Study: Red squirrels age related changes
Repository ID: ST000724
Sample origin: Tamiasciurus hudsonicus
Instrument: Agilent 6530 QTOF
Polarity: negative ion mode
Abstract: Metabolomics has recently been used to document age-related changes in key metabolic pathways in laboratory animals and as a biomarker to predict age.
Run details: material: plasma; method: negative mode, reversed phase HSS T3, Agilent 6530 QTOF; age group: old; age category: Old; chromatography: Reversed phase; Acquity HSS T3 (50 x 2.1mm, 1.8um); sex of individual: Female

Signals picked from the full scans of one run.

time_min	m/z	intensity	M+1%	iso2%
19.85	233.154	5.4e3	19	-
19.85	237.149	4.8e3	15	-
19.85	568.281	2.7e3	36	49
19.85	307.154	2.3e3	-	-
19.85	209.834	1.5e3	-	-
19.86	351.088	5.1e3	24	-
19.86	417.322	3.8e3	32	-
19.87	173.926	1.9e3	-	-
19.87	349.210	1.8e3	-	-
19.87	217.865	1.5e3	-	-
19.88	371.206	2.4e3	27	-
19.89	604.328	3.3e3	36	-
19.89	289.122	1.7e3	-	-
19.90	201.889	1.6e3	-	-
19.91	639.374	2.2e3	42	-
19.91	281.175	2.1e3	-	-
19.91	622.338	2.0e3	55	-
19.92	395.208	2.1e3	32	-
19.93	495.263	2.0e3	43	-
19.93	287.612	1.6e3	-	-
19.94	490.258	2.4e3	-	-
19.95	267.197	4.9e3	17	-
19.95	283.065	1.6e3	-	-
19.95	312.067	1.5e3	-	-
19.95	343.984	1.5e3	-	-
19.96	483.243	3.3e3	36	-
19.96	343.979	1.7e3	-	-
19.97	183.139	4.3e3	14	-
19.97	621.363	3.6e3	-	-
19.97	302.038	1.5e3	-	-
19.98	277.178	8.5e3	16	-
19.98	602.311	2.1e3	42	-
19.98	418.264	1.8e3	-	-
19.99	570.299	2.3e3	-	-
19.99	251.129	2.3e3	-	-
20.00	596.321	6.3e3	-	-
20.00	283.156	3.8e3	-	-
20.00	663.485	3.6e3	42	18
20.00	171.138	2.0e3	-	-
20.00	301.097	1.5e3	-	-
20.02	347.207	8.8e3	22	-
20.02	327.217	5.8e3	26	-
20.02	315.253	4.9e3	23	-
20.02	604.204	4.5e3	-	-
20.02	606.202	3.1e3	44	23
20.02	640.180	2.5e3	38	95
20.02	763.501	2.3e3	63	22
20.02	611.293	2.2e3	50	-
20.02	624.261	2.2e3	51	-
20.02	827.554	1.8e3	43	30
20.03	651.485	7.0e3	39	12
20.03	807.563	2.8e3	56	20
20.03	597.324	2.1e3	29	-
20.04	542.334	2.2e3	45	-
20.04	300.067	1.5e3	-	-
20.04	307.191	2.6e3	25	-
20.04	605.208	1.7e3	-	-
20.05	241.180	2.9e3	24	-
20.06	413.221	2.4e3	-	-
20.06	492.273	2.1e3	-	-
20.07	495.260	6.2e3	41	-
20.07	375.108	2.0e3	22	-
20.07	717.496	1.8e3	61	-
20.10	578.310	7.1e3	30	-
20.10	305.138	2.1e3	23	-
20.10	568.281	1.6e3	-	-
20.11	237.150	7.9e3	16	-
20.13	378.200	2.0e3	-	-
20.13	445.183	1.9e3	25	-
20.13	257.819	1.9e3	-	-
20.13	472.051	1.5e3	21	41
20.14	347.189	5.0e3	-	-
20.14	409.134	1.8e3	38	-
20.14	289.120	1.6e3	-	-
20.14	428.107	1.6e3	-	-
20.14	597.292	3.9e3	38	12
20.15	430.317	2.2e3	26	-
20.17	162.839	2.2e3	-	-
20.18	566.277	4.4e3	38	-
20.19	556.252	1.6e3	-	-
20.19	325.166	4.8e3	-	-
20.19	376.075	1.9e3	-	-
20.20	303.182	2.0e3	26	-
20.20	420.016	1.7e3	-	-
20.20	418.020	1.6e3	-	-
20.21	501.291	2.0e3	-	-
20.22	403.212	2.0e3	36	-
20.23	377.196	8.6e3	-	-
20.23	277.145	5.3e3	18	-
20.23	367.167	3.3e3	21	-
20.23	209.118	3.2e3	-	-
20.23	371.197	2.1e3	26	-
20.24	391.286	3.3e3	29	-
20.24	369.177	2.5e3	21	-
20.24	445.183	1.9e3	-	-
20.24	470.051	1.6e3	-	-
20.24	347.195	6.1e3	-	-
20.24	287.612	1.8e3	43	-
20.24	436.087	1.6e3	-	-
20.25	379.211	4.4e3	-	-
